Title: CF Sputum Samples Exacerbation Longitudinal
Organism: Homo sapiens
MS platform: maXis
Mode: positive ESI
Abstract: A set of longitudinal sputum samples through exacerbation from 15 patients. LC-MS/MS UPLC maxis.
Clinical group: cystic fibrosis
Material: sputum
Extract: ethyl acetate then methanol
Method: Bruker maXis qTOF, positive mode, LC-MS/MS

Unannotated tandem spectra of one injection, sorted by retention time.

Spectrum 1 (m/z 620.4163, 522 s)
133.0871, int 69
226.9532, int 48
254.2881, int 32
298.1697, int 54
309.9124, int 58
336.2606, int 50
368.8904, int 35
381.3051, int 33
396.8379, int 11
407.8958, int 49
412.9315, int 47
414.8790, int 37
417.9411, int 34
418.8815, int 33
437.8777, int 60
458.8457, int 64
459.3361, int 56
464.2200, int 35
464.8548, int 40
470.8427, int 35
472.4072, int 31
488.8203, int 57
506.8346, int 54
513.3206, int 40
522.5927, int 37
526.8181, int 33
551.1661, int 22
552.7792, int 44
553.2659, int 45
617.3862, int 36
618.3954, int 39
618.5538, int 44
620.4211, int 100

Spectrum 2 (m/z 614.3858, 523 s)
126.0523, int 28
127.0598, int 38
134.9982, int 34
138.0573, int 55
139.0564, int 29
144.0643, int 34
145.0693, int 46
158.9715, int 33
168.0707, int 48
186.0783, int 63
204.0897, int 95
205.0923, int 29
252.1663, int 29
252.2737, int 29
264.2684, int 82
265.2684, int 30
271.0816, int 32
282.2768, int 46
302.8687, int 30
302.9033, int 28
360.8653, int 41
366.1358, int 100
410.1699, int 30
410.8796, int 41
478.8657, int 30
479.3318, int 40
491.5068, int 28
502.5039, int 41
503.5057, int 39
520.5182, int 50
520.5922, int 43
521.5142, int 54
522.5421, int 35
527.7549, int 43
538.5261, int 38
605.3742, int 33

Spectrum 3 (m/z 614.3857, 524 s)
121.1100, int 23
138.0554, int 100
144.0667, int 18
168.0629, int 51
169.0714, int 19
186.0815, int 51
187.0771, int 16
200.9492, int 20
204.0896, int 42
226.9532, int 17
266.2733, int 21
281.0276, int 15
317.1824, int 16
323.8773, int 19
333.0930, int 16
350.8528, int 19
360.8502, int 15
366.1445, int 71
367.1410, int 19
390.8543, int 15
400.1672, int 21
458.8329, int 15
460.8130, int 15
465.2025, int 17
482.7452, int 15
503.5022, int 20
503.8148, int 22
504.5240, int 16
512.8066, int 16
520.5206, int 49
521.5121, int 20
522.5308, int 16
526.5349, int 19
544.4539, int 19
558.4366, int 17
574.8563, int 15

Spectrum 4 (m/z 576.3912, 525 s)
117.0899, int 18
197.0832, int 19
244.9187, int 15
288.9193, int 17
294.9413, int 18
304.9156, int 10
308.9007, int 21
311.1609, int 19
332.8824, int 18
333.1948, int 11
340.2246, int 12
362.9249, int 8
370.8768, int 20
372.9033, int 13
374.9391, int 14
375.9378, int 18
381.2546, int 14
381.3012, int 13
431.3514, int 17
438.8653, int 11
446.8015, int 10
459.1996, int 9
460.8472, int 17
470.8383, int 11
485.3943, int 7
486.9828, int 12
506.8615, int 13
507.4262, int 21
512.9374, int 12
534.7042, int 16
570.0803, int 10
573.4517, int 17
576.3964, int 100

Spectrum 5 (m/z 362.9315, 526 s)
90.9779, int 54
137.1339, int 53
158.9648, int 100
174.1473, int 43
193.0887, int 39
210.0612, int 13
226.9537, int 90
287.2910, int 54
293.1394, int 32
300.8873, int 33
301.8824, int 55
305.2111, int 54
318.1934, int 36
319.2202, int 47
343.1382, int 37
353.9425, int 38
359.2490, int 45
360.3647, int 43
361.1489, int 43

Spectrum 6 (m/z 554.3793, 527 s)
146.9885, int 53
188.1075, int 9
216.9236, int 30
265.9583, int 22
276.9323, int 33
300.8977, int 18
329.2504, int 26
336.9324, int 26
339.2268, int 25
339.9603, int 31
340.3164, int 22
341.2532, int 15
341.7534, int 15
348.8910, int 39
372.9033, int 27
384.2761, int 25
402.0645, int 30
443.3042, int 36
451.8597, int 4
454.8217, int 22
462.8103, int 22
477.2469, int 24
478.3432, int 7
492.3070, int 23
493.5443, int 20
539.2606, int 9
543.4327, int 30
545.2947, int 12
551.6223, int 30
552.3488, int 30
554.3803, int 100

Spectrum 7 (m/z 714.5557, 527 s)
184.0752, int 100
185.0762, int 13
208.9838, int 15
226.9532, int 26
242.9294, int 14
261.0736, int 14
262.2486, int 12
285.1631, int 13
302.2248, int 14
304.9156, int 13
337.2430, int 12
337.3307, int 14
339.2927, int 23
339.3368, int 11
357.1510, int 16
373.2492, int 12
398.8823, int 15
402.8909, int 13
440.9775, int 13
442.7931, int 12
481.2596, int 12
504.3868, int 13
509.4894, int 12
510.4863, int 13
510.5288, int 12
531.4647, int 12
542.7880, int 13
576.5276, int 14
577.5424, int 17
603.7889, int 13
640.3328, int 13
655.4712, int 28
666.5028, int 22
667.4904, int 17
697.4796, int 12
698.0841, int 13

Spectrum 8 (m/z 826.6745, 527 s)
146.9812, int 13
183.7952, int 6
184.0747, int 100
185.0758, int 13
222.0154, int 9
226.9442, int 7
335.1157, int 9
370.3098, int 9
381.3206, int 7
407.8154, int 8
440.8688, int 8
488.8512, int 7
503.3057, int 9
514.2950, int 8
526.3248, int 7
648.7808, int 7
697.4766, int 12
725.5518, int 8
725.6038, int 7
726.5671, int 15
732.1158, int 8
740.5999, int 7
741.1470, int 9
754.7595, int 7
755.5251, int 8
756.5605, int 15
764.5560, int 7
766.1638, int 7
770.6047, int 7
772.5064, int 9
785.5880, int 7
790.6050, int 7
795.6045, int 7
796.6208, int 8
823.6626, int 16
826.6638, int 12

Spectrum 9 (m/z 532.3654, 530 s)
123.0451, int 12
191.0670, int 16
200.9520, int 7
210.1189, int 18
222.1874, int 17
226.9532, int 12
262.9227, int 14
265.1508, int 7
270.1584, int 8
322.2248, int 11
329.2433, int 17
330.9116, int 20
342.2687, int 9
351.9049, int 7
359.2453, int 16
371.2832, int 16
376.3740, int 14
380.2488, int 14
380.2837, int 11
397.2339, int 15
398.2426, int 9
417.2904, int 15
420.9288, int 11
438.8695, int 16
455.0084, int 14
465.2258, int 14
496.3115, int 17
513.9701, int 6
527.1744, int 15
530.3099, int 21
530.4040, int 14
530.7905, int 17
532.3633, int 100

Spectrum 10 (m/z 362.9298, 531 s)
131.0024, int 27
158.9649, int 100
226.9487, int 21
247.0569, int 11
266.2538, int 17
287.2404, int 9
300.8745, int 26
301.8859, int 18
301.9827, int 8
302.7025, int 9
304.2383, int 16
306.8858, int 9
324.2464, int 15
337.8719, int 23
341.2309, int 25
342.2382, int 20
357.8020, int 12
360.2645, int 15
360.4005, int 6
361.1414, int 12
361.2019, int 15
361.2284, int 14

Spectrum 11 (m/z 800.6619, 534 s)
124.9999, int 8
166.0649, int 8
184.0435, int 6
184.0750, int 100
185.0836, int 14
186.0808, int 7
194.9989, int 7
226.9532, int 6
248.9373, int 5
337.2540, int 7
378.9072, int 7
385.2649, int 7
385.2932, int 5
413.1540, int 7
449.8356, int 6
459.2593, int 7
473.2078, int 7
503.4709, int 7
570.7885, int 6
613.2788, int 7
626.7876, int 6
648.5121, int 6
664.6879, int 6
693.4645, int 5
705.6448, int 7
723.4962, int 6
735.7821, int 5
738.5433, int 6
739.4576, int 6
739.5579, int 5
743.4623, int 6
756.7455, int 6
761.5270, int 6
782.5651, int 7
797.6234, int 8
800.6552, int 12

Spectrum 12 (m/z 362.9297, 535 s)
158.9660, int 100
226.9522, int 49
307.1124, int 24
342.3055, int 24
344.2044, int 29
358.4385, int 16
360.3702, int 20
361.1111, int 32
361.1905, int 43
361.3872, int 27

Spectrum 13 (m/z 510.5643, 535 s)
125.9384, int 23
177.0906, int 22
240.9174, int 27
241.0409, int 21
258.2866, int 7
267.1248, int 19
282.9359, int 9
286.3170, int 23
289.9147, int 27
339.3808, int 27
341.2385, int 15
343.8500, int 24
350.7448, int 8
369.2727, int 22
380.2798, int 20
381.2973, int 25
395.3763, int 27
442.3368, int 13
446.8058, int 16
451.2338, int 7
467.7686, int 18
469.2677, int 25
492.2231, int 11
492.5365, int 19
494.5750, int 17
496.3558, int 5
508.5883, int 19
508.9427, int 11
510.5586, int 100

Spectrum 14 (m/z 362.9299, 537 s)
137.1316, int 36
150.1249, int 36
158.9649, int 52
159.1045, int 24
226.9532, int 100
230.0639, int 29
231.0612, int 45
264.2636, int 40
295.0917, int 29
300.8923, int 34
301.7925, int 15
301.8755, int 29
346.8532, int 11
360.3589, int 39
361.2118, int 57
361.2586, int 48

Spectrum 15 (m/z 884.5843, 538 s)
105.1058, int 37
155.0836, int 31
185.0817, int 33
226.9532, int 36
242.9232, int 32
381.0797, int 27
472.9135, int 22
491.4199, int 36
499.8470, int 25
522.6096, int 34
528.2625, int 30
557.5482, int 25
557.5858, int 28
585.0552, int 31
597.4727, int 27
605.5507, int 25
660.8043, int 31
668.2639, int 44
696.8910, int 23
752.5118, int 34
756.3951, int 31
756.5357, int 32
768.6172, int 28
769.5665, int 26
790.8010, int 25
816.5986, int 100
817.5987, int 49
817.6594, int 25
817.9211, int 25
818.6044, int 24
819.0656, int 26
819.6238, int 26
820.6155, int 23
826.7443, int 31
853.6313, int 23
878.5696, int 28

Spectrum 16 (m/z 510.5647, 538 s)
125.0043, int 77
234.9588, int 64
237.1083, int 69
238.9506, int 53
252.1189, int 11
254.2850, int 95
258.2898, int 72
259.1381, int 24
282.3303, int 47
286.3170, int 67
308.9077, int 57
310.3540, int 74
325.8934, int 37
343.1935, int 51
345.2316, int 32
358.8795, int 59
376.8838, int 66
395.2458, int 47
460.3987, int 51
461.8218, int 64
463.2857, int 44
467.3641, int 70
486.8511, int 79
492.5544, int 80
503.0959, int 29
507.3366, int 37
508.2111, int 55
508.5402, int 100

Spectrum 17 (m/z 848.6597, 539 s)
135.0121, int 24
146.9837, int 24
158.9640, int 24
184.0743, int 100
242.9263, int 30
312.1412, int 25
336.9361, int 29
422.0074, int 27
469.9233, int 24
476.8601, int 21
492.3203, int 24
506.8167, int 23
507.8657, int 26
508.8753, int 23
522.5897, int 30
534.8653, int 28
586.5244, int 21
596.8112, int 25
602.8601, int 21
620.7385, int 21
667.4857, int 26
681.4318, int 25
697.7214, int 28
708.9211, int 22
714.7411, int 31
717.3768, int 33
717.7339, int 21
718.6940, int 25
725.5877, int 21
782.5796, int 85
784.5675, int 24
789.5991, int 35
807.9796, int 22
825.6402, int 27
845.5455, int 22
848.6666, int 34

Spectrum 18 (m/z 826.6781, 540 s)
121.0662, int 7
124.9999, int 7
184.0747, int 100
185.0796, int 16
278.8965, int 6
315.0982, int 6
362.9401, int 7
381.2896, int 6
415.3697, int 7
420.8920, int 7
504.3644, int 7
574.3077, int 7
575.1808, int 6
629.7857, int 8
639.5726, int 6
643.8629, int 6
645.4990, int 10
672.7473, int 7
697.4789, int 10
698.4599, int 7
707.4435, int 7
711.8013, int 7
725.5737, int 6
756.5554, int 12
757.5176, int 7
757.5754, int 11
758.5736, int 6
764.5883, int 7
769.4958, int 7
770.4832, int 7
771.5062, int 6
816.5273, int 6
822.6838, int 6
823.5792, int 7
824.6683, int 6
826.6813, int 11

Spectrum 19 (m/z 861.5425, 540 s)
106.0506, int 34
184.0747, int 29
207.9981, int 33
270.9768, int 59
385.1583, int 26
422.9851, int 27
434.9218, int 29
454.2277, int 27
522.6038, int 24
542.5006, int 24
562.5311, int 29
569.2538, int 34
628.7922, int 25
630.2752, int 27
638.7776, int 26
666.4990, int 62
667.5284, int 29
702.8140, int 24
704.6936, int 34
708.2166, int 44
709.5253, int 25
720.7603, int 27
725.5599, int 100
726.5609, int 66
726.5784, int 39
728.7003, int 24
731.5117, int 35
756.5554, int 35
790.5627, int 29
790.5974, int 54
791.5743, int 39
794.5934, int 37
794.6289, int 25
795.6051, int 29
798.5529, int 27
808.5987, int 37

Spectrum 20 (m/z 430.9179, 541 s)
90.9779, int 27
109.1055, int 32
158.9639, int 100
175.9853, int 12
179.9983, int 14
222.9118, int 19
226.9548, int 25
246.1068, int 21
278.9064, int 18
296.1902, int 21
300.8940, int 14
301.8928, int 19
311.3127, int 19
315.1653, int 16
319.1953, int 21
321.2074, int 4
362.2428, int 23
428.3517, int 15
429.3242, int 14

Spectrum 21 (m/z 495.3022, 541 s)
158.9678, int 13
220.9375, int 13
226.9532, int 19
226.9862, int 6
242.9201, int 18
244.2651, int 12
256.3042, int 12
265.0924, int 14
279.1192, int 13
288.9328, int 3
321.8640, int 16
339.2232, int 14
357.1472, int 11
372.8072, int 12
459.2465, int 18
495.3050, int 100

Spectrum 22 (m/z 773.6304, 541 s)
93.9980, int 4
120.9655, int 3
124.9962, int 3
158.9615, int 3
184.0750, int 100
185.0762, int 16
189.1708, int 4
195.0052, int 7
201.1665, int 3
204.0873, int 4
226.9514, int 9
301.1429, int 3
360.8842, int 4
362.9314, int 7
363.9303, int 3
395.0954, int 3
413.2745, int 9
430.9134, int 3
520.5513, int 4
522.6330, int 4
542.4867, int 4
546.3129, int 3
548.8324, int 4
565.5493, int 3
631.5300, int 5
631.6100, int 3
633.5872, int 3
637.9077, int 3
704.5932, int 3
706.4698, int 3
725.5330, int 3
725.5750, int 4
746.6348, int 3
770.6053, int 9
771.4669, int 3
771.5352, int 6

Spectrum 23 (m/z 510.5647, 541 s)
122.0976, int 11
195.1073, int 16
206.2023, int 14
226.9502, int 23
254.2881, int 18
255.2825, int 9
258.2834, int 22
264.2733, int 15
282.3136, int 18
286.3035, int 12
309.8739, int 15
312.8871, int 14
331.2215, int 20
335.1120, int 25
353.8751, int 12
391.2715, int 21
422.4818, int 11
424.2508, int 19
424.8085, int 15
465.2282, int 12
474.6722, int 7
474.7113, int 15
475.9218, int 7
476.4690, int 6
485.8285, int 18
492.5396, int 18
493.5487, int 18
509.0549, int 14
510.5643, int 100

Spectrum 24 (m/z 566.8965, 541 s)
146.9837, int 13
158.9625, int 54
226.9543, int 100
228.9544, int 16
299.9284, int 15
355.2242, int 13
362.9384, int 15
414.2752, int 13
423.8574, int 8
507.2649, int 20
533.3521, int 16
563.3999, int 19
564.3120, int 26

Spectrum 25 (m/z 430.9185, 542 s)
101.9650, int 22
107.9693, int 21
109.1014, int 25
158.9642, int 100
161.0459, int 8
226.9434, int 26
226.9632, int 28
227.0492, int 20
228.9574, int 25
294.9379, int 25
295.1977, int 14
300.9046, int 15
311.2031, int 24
311.2944, int 27
314.7097, int 13
319.1420, int 20
320.8365, int 15
321.2110, int 23
339.2300, int 25
341.1797, int 8
357.2413, int 24
389.2742, int 17
405.1511, int 20

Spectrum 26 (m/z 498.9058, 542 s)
122.9502, int 26
158.9682, int 100
159.9667, int 27
160.9550, int 27
224.9310, int 33
226.9593, int 61
233.0955, int 16
235.1327, int 12
240.9204, int 31
242.9542, int 25
255.1140, int 28
264.2765, int 22
283.1770, int 25
300.8908, int 24
301.8893, int 21
322.8681, int 27
337.2284, int 30
339.3185, int 18
363.8734, int 14
371.2641, int 10
372.3078, int 14
413.2794, int 18
415.1953, int 20
425.2968, int 24
430.3352, int 5
453.1975, int 15
457.3335, int 17
484.7894, int 14
496.5463, int 16

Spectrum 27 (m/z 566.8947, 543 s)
125.0244, int 16
134.9982, int 17
158.9652, int 15
193.0832, int 17
209.0816, int 14
222.0836, int 13
226.9538, int 100
227.0192, int 3
227.9587, int 34
228.9484, int 8
228.9935, int 7
238.1145, int 20
247.0788, int 15
284.3168, int 13
294.9345, int 7
301.1498, int 15
323.2258, int 14
341.8748, int 11
359.2528, int 14
364.8497, int 14
367.2066, int 19
368.8789, int 16
379.1513, int 12
385.1856, int 11
413.2634, int 10
464.2329, int 20
472.8010, int 10
479.3231, int 7
487.3299, int 14
495.2789, int 10
497.8156, int 16
505.3840, int 13
543.3214, int 16
548.8044, int 7
565.3242, int 16

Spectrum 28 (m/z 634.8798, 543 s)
146.9764, int 11
158.9667, int 11
205.0836, int 6
216.9207, int 5
226.9540, int 100
227.9798, int 6
249.1603, int 9
249.1886, int 14
263.1680, int 15
277.1742, int 15
288.9328, int 11
294.9482, int 16
295.9367, int 6
298.0048, int 10
300.3422, int 5
322.8824, int 8
334.8898, int 14
335.8921, int 11
362.9325, int 15
367.2867, int 9
382.8806, int 10
393.3212, int 16
430.9217, int 7
447.3865, int 8
457.2101, int 10
457.3123, int 9
460.8002, int 10
492.3777, int 8
495.2523, int 10
564.7896, int 7
566.8204, int 8
568.3615, int 7
578.2779, int 8
606.2953, int 11
632.4906, int 6
633.0212, int 8

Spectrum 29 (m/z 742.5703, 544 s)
104.1064, int 4
131.1117, int 4
142.0268, int 4
146.0009, int 5
158.9866, int 4
164.0099, int 15
179.1118, int 4
183.0997, int 5
184.0744, int 100
185.0817, int 4
200.9495, int 4
263.2487, int 5
265.9658, int 7
267.2712, int 4
270.9801, int 4
339.2936, int 4
398.8903, int 4
506.3598, int 5
534.9619, int 4
536.5051, int 5
537.5339, int 5
542.4867, int 4
573.4876, int 6
579.5660, int 4
601.5229, int 29
601.6392, int 4
602.4547, int 4
602.5260, int 10
666.4850, int 4
667.4821, int 5
681.4905, int 12
682.4849, int 7
703.4711, int 13
726.5530, int 5
740.5718, int 4
742.5723, int 13

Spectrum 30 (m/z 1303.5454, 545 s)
352.2447, int 13
381.3012, int 30
587.1656, int 21
590.1255, int 10
643.2924, int 51
665.8994, int 22
680.4243, int 21
681.3486, int 19
682.7156, int 20
683.2283, int 23
683.5843, int 15
685.2399, int 18
685.2764, int 31
687.2419, int 22
703.2520, int 17
715.5336, int 27
734.5356, int 27
735.5770, int 24
783.2358, int 15
792.5929, int 21
794.6056, int 17
798.1213, int 18
798.9031, int 21
808.5568, int 27
822.5151, int 22
826.5726, int 14
1044.7262, int 22
1082.6635, int 13
1180.6613, int 24
1198.6664, int 28
1208.0624, int 22
1221.8948, int 16
1260.4281, int 19
1261.5094, int 29
1299.9542, int 17
1303.5372, int 100

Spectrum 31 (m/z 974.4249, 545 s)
226.9622, int 18
350.2678, int 15
351.2295, int 16
352.1924, int 22
353.1155, int 19
353.1695, int 20
353.2015, int 21
353.2672, int 15
355.2758, int 25
363.9341, int 22
367.0655, int 16
522.6009, int 17
584.9686, int 15
587.4164, int 16
621.2345, int 18
643.1763, int 22
643.3052, int 100
643.9791, int 14
644.3000, int 22
658.6012, int 16
685.2712, int 14
702.8879, int 17
703.8961, int 14
738.2999, int 16
768.5910, int 14
770.8479, int 17
800.6647, int 17
836.5887, int 18
837.5925, int 15
837.6295, int 30
838.8683, int 19
839.5082, int 15
840.5869, int 19
887.4404, int 18
918.6459, int 17
971.5939, int 20

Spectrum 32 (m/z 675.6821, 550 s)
128.9580, int 23
142.1193, int 19
149.1341, int 24
153.1293, int 24
153.1687, int 30
165.1659, int 21
184.0759, int 45
195.1073, int 20
200.9549, int 68
209.0874, int 19
209.1910, int 28
226.2087, int 18
268.2572, int 21
278.1657, int 19
279.2655, int 26
303.3102, int 18
321.3112, int 19
321.3454, int 21
334.3292, int 21
335.1630, int 25
336.2497, int 15
336.9507, int 15
337.1098, int 20
338.3420, int 100
338.3707, int 20
339.3509, int 18
340.3531, int 18
353.1866, int 18
362.8719, int 22
432.3896, int 17
487.8133, int 15
516.8346, int 17
537.8381, int 18
642.9442, int 23
655.5352, int 15
673.5163, int 19

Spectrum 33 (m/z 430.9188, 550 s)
123.9430, int 35
135.0074, int 16
156.9255, int 9
157.0153, int 26
158.9662, int 100
176.9874, int 31
226.9524, int 62
227.0612, int 4
229.0146, int 23
252.9918, int 24
278.8965, int 16
290.8745, int 15
292.9044, int 9
300.8839, int 14
304.8565, int 31
311.3154, int 13
313.2075, int 18
322.8788, int 36
329.2071, int 19
340.2246, int 21
345.2945, int 19
361.2775, int 11
387.2272, int 12
428.3023, int 20
429.3120, int 21

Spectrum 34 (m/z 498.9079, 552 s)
140.9638, int 17
158.9666, int 100
167.0718, int 13
211.1009, int 19
226.9516, int 49
227.9858, int 26
317.1931, int 15
341.8712, int 15
353.2577, int 12
357.2375, int 11
361.3607, int 5
362.2542, int 16
495.5757, int 14
496.5509, int 11
497.3495, int 35

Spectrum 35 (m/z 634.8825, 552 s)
137.0594, int 20
140.1398, int 17
140.9615, int 16
158.9646, int 21
159.8082, int 7
211.0922, int 20
216.9178, int 9
219.0923, int 15
225.0354, int 22
226.9552, int 100
227.0449, int 8
227.9587, int 31
228.9634, int 13
230.9311, int 12
245.0838, int 14
253.0994, int 12
264.2668, int 17
276.9323, int 12
293.1735, int 11
294.9413, int 11
351.1511, int 11
366.0329, int 18
390.8484, int 15
398.6915, int 9
403.8062, int 12
438.5193, int 10
447.2434, int 7
457.3335, int 12
460.3646, int 11
489.2385, int 16
496.4755, int 11
508.2470, int 17
519.3941, int 10
530.7722, int 16
537.4505, int 9
544.8672, int 14

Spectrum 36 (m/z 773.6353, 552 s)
109.0640, int 4
120.9721, int 3
135.0121, int 3
141.1647, int 4
145.9992, int 4
164.0109, int 18
184.0752, int 100
185.0805, int 10
186.0751, int 6
190.0532, int 4
195.0067, int 4
226.9538, int 6
361.2841, int 3
362.9282, int 7
376.1540, int 3
390.3245, int 3
391.2203, int 3
413.2484, int 3
430.9224, int 3
443.2581, int 3
523.5844, int 3
549.8167, int 3
567.8207, int 3
595.4993, int 3
625.8214, int 4
635.5474, int 3
725.5931, int 3
727.4598, int 3
729.4868, int 9
730.4919, int 4
731.5054, int 4
768.6227, int 3
769.5912, int 3
770.5024, int 4
770.6172, int 7
773.6253, int 8

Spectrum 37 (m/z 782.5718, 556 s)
124.9977, int 11
146.0009, int 13
146.9805, int 19
147.9834, int 12
184.0751, int 100
185.0759, int 11
226.9532, int 14
338.2855, int 11
364.3025, int 13
373.0840, int 10
375.9572, int 10
393.3134, int 9
394.3007, int 9
420.8798, int 11
444.3381, int 10
504.3779, int 12
534.8621, int 10
556.8341, int 10
557.2897, int 14
577.5145, int 9
594.4313, int 10
599.5031, int 12
600.6144, int 9
636.7521, int 11
638.2797, int 11
720.5380, int 11
722.4711, int 10
722.5274, int 10
723.5012, int 56
724.1624, int 17
724.4862, int 21
740.5620, int 11
778.6475, int 10
779.2140, int 10
779.4863, int 11
782.5745, int 55

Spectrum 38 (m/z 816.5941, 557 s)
184.0765, int 100
185.0801, int 33
186.0713, int 16
198.9708, int 17
208.0038, int 47
226.9534, int 28
290.2469, int 17
301.2119, int 15
336.9251, int 15
352.3045, int 21
362.9292, int 15
406.9518, int 15
425.4117, int 15
437.8653, int 21
456.9165, int 16
468.8626, int 15
540.9072, int 17
611.5403, int 15
633.5399, int 17
657.7537, int 20
664.2827, int 18
672.6389, int 18
674.9067, int 16
686.8559, int 21
726.5637, int 18
744.5806, int 18
754.0270, int 17
757.5213, int 59
757.6984, int 16
759.5418, int 31
771.5664, int 15
777.7314, int 15
797.7222, int 18
810.7029, int 17
814.7218, int 18
816.5895, int 53

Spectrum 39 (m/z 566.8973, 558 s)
129.0620, int 13
158.9489, int 15
158.9695, int 36
159.0945, int 4
161.1318, int 7
181.0802, int 6
185.8922, int 7
217.1406, int 8
226.9534, int 100
227.9542, int 14
227.9597, int 7
227.9714, int 9
228.9604, int 9
235.1327, int 7
279.0992, int 11
294.9379, int 6
300.8913, int 11
324.8738, int 4
340.8747, int 8
390.8701, int 10
394.2059, int 11
455.3524, int 5
466.3106, int 11
496.4268, int 5
507.3097, int 4
517.8486, int 14
532.8420, int 9
545.3226, int 11
552.3582, int 15
564.6241, int 7
565.3021, int 9

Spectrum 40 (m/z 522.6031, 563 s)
165.0534, int 2
224.9131, int 2
232.9254, int 1
235.0961, int 2
240.2629, int 2
250.9132, int 2
250.9447, int 2
270.3199, int 3
279.1558, int 1
284.2933, int 2
298.3451, int 2
320.8673, int 2
321.8926, int 2
322.8800, int 2
362.8529, int 2
371.9662, int 2
413.8500, int 2
459.3190, int 3
467.8332, int 1
468.8238, int 2
479.6543, int 1
485.3680, int 1
500.8041, int 2
516.9749, int 1
518.3197, int 1
518.3922, int 1
518.9996, int 1
519.8342, int 1
520.2290, int 2
520.5701, int 2
522.6010, int 100
